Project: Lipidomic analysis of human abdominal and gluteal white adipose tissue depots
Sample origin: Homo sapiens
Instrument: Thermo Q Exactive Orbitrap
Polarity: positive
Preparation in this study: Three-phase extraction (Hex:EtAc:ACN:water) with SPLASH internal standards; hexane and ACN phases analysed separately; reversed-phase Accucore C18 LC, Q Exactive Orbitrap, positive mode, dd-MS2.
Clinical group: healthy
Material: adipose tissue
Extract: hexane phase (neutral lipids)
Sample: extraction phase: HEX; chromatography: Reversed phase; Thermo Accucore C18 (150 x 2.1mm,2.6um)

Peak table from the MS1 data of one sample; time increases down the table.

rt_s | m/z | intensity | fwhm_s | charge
838 | 605.5136 | 1.3e5 | 11 | -
840 | 813.6034 | 2.5e5 | 21 | 1
840 | 857.6861 | 1.2e5 | 11 | -
840 | 709.8271 | 8.2e4 | 29 | -
840 | 536.1672 | 7.6e4 | 13 | -
843 | 771.6130 | 1.4e6 | 21 | 1
843 | 787.5871 | 3.3e5 | 21 | 1
843 | 269.2270 | 1.7e5 | 16 | -
843 | 852.7312 | 1.1e5 | 21 | -
846 | 745.5976 | 2.9e5 | 24 | 1
846 | 831.6676 | 1.1e5 | 13 | -
848 | 436.8722 | 1.2e5 | 310 | -
848 | 826.7140 | 1.1e5 | 11 | -
848 | 426.8426 | 9.4e4 | 21 | -
848 | 333.3007 | 8.5e4 | 227 | -
848 | 860.5984 | 8.2e4 | 35 | -
848 | 687.2017 | 8.2e4 | 22 | -
851 | 647.5063 | 4.9e5 | 14 | -
851 | 777.6390 | 4.5e5 | 11 | -
851 | 755.6558 | 4.3e5 | 13 | -
851 | 740.6419 | 4.3e5 | 27 | 1
851 | 668.5843 | 3.9e5 | 43 | 1
851 | 437.8764 | 2.6e5 | 388 | -
851 | 673.5389 | 2.1e5 | 43 | -
851 | 862.7875 | 1.2e5 | 262 | -
851 | 326.2333 | 1.0e5 | 313 | -
851 | 514.4109 | 1.0e5 | 227 | -
851 | 342.8695 | 8.5e4 | 72 | -
851 | 300.2176 | 8.4e4 | 43 | -
851 | 585.5294 | 7.9e4 | 35 | -
851 | 270.2799 | 7.9e4 | 51 | -
851 | 908.7893 | 7.9e4 | 22 | -
854 | 436.3434 | 1.2e6 | 321 | 1
854 | 732.6151 | 1.2e6 | 27 | 1
854 | 429.2412 | 1.1e6 | 67 | 1
854 | 685.4379 | 1.0e6 | 22 | 1
854 | 701.4105 | 8.1e5 | 16 | 1
854 | 701.5133 | 6.7e5 | 13 | -
854 | 737.5712 | 5.6e5 | 30 | 1
854 | 399.1790 | 4.0e5 | 267 | -
